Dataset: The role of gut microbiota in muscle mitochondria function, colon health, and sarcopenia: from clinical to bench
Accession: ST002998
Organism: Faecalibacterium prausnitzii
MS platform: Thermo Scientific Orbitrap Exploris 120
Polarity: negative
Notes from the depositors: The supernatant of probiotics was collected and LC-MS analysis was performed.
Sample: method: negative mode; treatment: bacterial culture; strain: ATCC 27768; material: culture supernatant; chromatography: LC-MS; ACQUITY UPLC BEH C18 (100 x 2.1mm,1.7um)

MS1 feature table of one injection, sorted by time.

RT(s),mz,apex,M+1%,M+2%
34,256.2,6.8e5,-,-
34,251.1,2.8e5,-,-
34,298.1,2.7e5,-,-
34,86.0,2.6e5,-,-
34,399.3,1.4e5,-,-
34,364.2,1.2e5,-,-
35,183.1,2.8e6,-,-
35,163.0,2.4e6,-,-
35,174.1,1.5e6,-,-
35,311.2,1.0e6,19,-
35,99.0,8.3e5,-,-
35,109.0,7.4e5,-,-
35,237.1,6.0e5,-,-
35,97.0,5.9e5,-,-
35,98.0,5.3e5,-,-
35,407.1,3.8e5,-,-
35,110.0,3.2e5,-,-
35,150.1,3.2e5,-,-
35,458.2,2.8e5,-,-
35,356.1,2.4e5,-,-
35,106.0,2.2e5,-,-
35,385.2,1.6e5,-,-
35,229.1,9.7e5,-,-
35,311.1,6.9e5,27,-
35,361.1,2.3e5,-,-
36,188.0,2.3e6,-,-
36,232.0,2.2e6,-,-
36,162.0,1.5e6,-,-
36,293.2,4.5e5,-,-
37,127.9,2.7e6,-,-
37,190.0,2.4e6,-,-
37,467.2,1.2e6,-,-
37,257.1,1.6e6,-,-
37,392.2,1.5e6,25,-
37,343.2,1.0e6,-,-
37,337.1,5.3e5,-,-
37,279.1,3.9e5,-,-
37,339.2,3.2e5,-,-
38,358.2,1.9e6,25,21
38,130.1,9.4e5,-,-
38,171.0,8.7e5,-,-
38,267.1,6.1e5,-,-
38,350.2,6.0e5,30,-
38,384.2,2.4e5,-,-
38,371.2,1.8e5,-,-
39,198.0,2.1e6,-,-
39,305.2,1.9e6,16,-
39,388.2,4.9e5,-,-
39,354.1,4.4e5,-,-
39,352.1,3.6e5,-,-
39,194.0,2.1e6,-,-
39,303.1,2.1e6,17,-
39,406.2,1.3e6,-,-
39,308.1,9.6e5,-,-
39,145.1,8.4e5,-,-
39,208.1,6.8e5,-,-
39,143.0,6.0e5,-,-
39,254.1,5.8e5,-,-
39,248.6,4.1e5,-,-
39,288.1,3.4e5,-,-
39,493.2,3.3e5,-,-
39,372.2,3.1e5,-,-
39,440.2,2.9e5,-,-
39,291.1,2.8e5,-,-
39,426.2,2.1e5,-,-
39,380.2,1.7e5,-,-
40,85.0,2.4e6,-,-
40,175.0,1.8e6,-,-
40,197.1,1.1e6,-,-
40,160.1,7.5e5,-,-
40,143.9,6.4e5,-,-
40,107.1,4.0e5,-,-
40,266.1,3.7e5,-,-
41,97.0,2.3e6,-,-
41,133.1,2.3e6,-,-
41,247.0,1.4e6,-,-
41,136.0,9.1e5,-,-
41,223.1,5.8e5,-,-
41,342.1,4.0e5,-,-
41,452.2,2.6e5,-,-
41,322.1,2.0e6,-,-
41,206.0,2.0e6,-,-
41,429.2,1.5e6,22,-
41,159.0,1.4e6,-,-
41,504.2,1.3e6,23,-
41,138.1,1.3e6,-,-
41,347.2,1.3e6,21,23
41,329.2,1.1e6,20,-
41,323.1,9.9e5,-,-
41,290.1,9.9e5,-,-
41,224.9,7.8e5,-,-
41,294.1,7.5e5,-,-
41,401.2,7.1e5,-,-
41,211.1,5.0e5,-,-
41,310.1,4.0e5,-,-
41,385.2,3.7e5,-,-
41,146.0,2.3e5,-,-
41,374.2,1.9e5,-,-
41,100.0,1.2e5,-,-
42,343.1,1.3e6,35,-
42,354.2,5.5e5,36,-
42,108.0,3.8e5,-,-
42,498.2,2.8e5,-,-
43,278.1,1.2e6,-,-
43,415.2,4.2e5,-,-
43,383.2,2.2e5,-,-
43,333.1,2.0e6,-,-
43,205.0,1.4e6,-,-
43,152.1,1.1e6,-,-
43,307.1,9.4e5,-,-
43,356.1,4.7e5,-,-
43,357.2,4.3e5,-,-
43,484.3,4.0e5,-,-
43,475.3,2.5e5,-,-
43,395.2,2.1e5,-,-
43,441.2,1.9e5,-,-
43,353.1,1.8e5,-,-
43,476.2,1.7e5,-,-
44,403.2,2.3e6,24,-
44,271.2,2.1e6,-,-
44,345.1,1.4e6,22,-
44,221.1,1.0e6,-,-
44,338.1,4.6e5,-,-
44,312.1,3.2e5,-,-
44,473.2,2.3e5,-,-
44,118.0,2.3e5,-,-
44,350.1,2.1e5,-,-
45,264.1,1.4e6,-,-
45,367.2,5.9e5,-,-
45,542.3,2.6e5,-,-
45,368.1,2.5e5,-,-
45,316.1,4.6e5,-,-
45,178.1,3.5e5,-,-
45,439.2,2.8e5,-,-
45,378.1,2.1e5,-,-
46,300.1,2.7e6,-,-
46,276.0,6.9e5,-,-
46,479.2,4.4e5,-,-
46,336.1,4.3e5,-,-
46,324.1,2.4e5,-,-
47,283.1,2.5e6,-,-
47,171.1,1.0e6,-,-
47,247.0,8.7e5,-,-
47,326.1,8.4e5,-,-
47,81.0,7.4e5,-,-
47,376.2,6.9e5,-,-
47,314.2,6.0e5,-,-
47,365.1,4.0e5,-,-
47,461.2,2.6e5,-,-
47,417.2,2.5e5,-,-
47,160.1,2.0e5,-,-
47,280.1,1.6e5,-,-
47,402.2,1.5e5,-,-
47,233.1,2.4e6,-,-
47,148.0,1.0e6,-,-
47,194.1,8.5e5,-,-
47,331.1,8.1e5,-,-
47,75.0,5.2e5,-,-
47,266.1,4.5e5,-,-
48,268.1,4.0e5,-,-
48,90.0,2.9e5,-,-
48,373.2,1.2e5,-,-
49,305.1,2.2e6,19,-
49,428.2,1.9e6,-,-
49,317.1,1.0e6,-,-
49,227.1,9.8e5,-,-
49,297.1,9.5e5,-,-
49,124.0,9.2e5,-,-
49,207.0,5.6e5,-,-
49,231.2,4.2e5,-,-
49,397.1,3.3e5,-,-
49,462.2,2.9e5,-,-
49,468.2,2.4e5,-,-
49,430.2,1.5e5,-,-
49,311.1,1.4e5,-,-
49,157.1,2.1e6,-,-
49,174.0,1.7e6,-,-
49,229.1,1.5e6,-,-
49,97.0,1.5e6,-,-
49,184.0,1.4e6,-,-
49,140.0,1.2e6,-,-
49,363.2,1.1e6,19,-
49,172.1,9.3e5,-,-
49,327.2,5.3e5,-,-
49,176.1,4.7e5,-,-
49,105.0,3.1e5,-,-
49,117.0,3.0e5,-,-
49,321.1,2.8e5,-,-
49,270.1,2.3e5,-,-
49,396.2,1.4e5,-,-
50,130.1,1.2e6,-,-
50,164.1,7.3e5,-,-
50,315.2,5.3e5,-,-
50,322.2,4.4e5,-,-
50,381.1,4.2e5,-,-
50,253.1,3.0e5,-,-
51,120.0,2.1e5,-,-
51,469.2,1.7e5,-,-
51,312.1,1.2e5,-,-
51,431.2,1.7e6,25,-
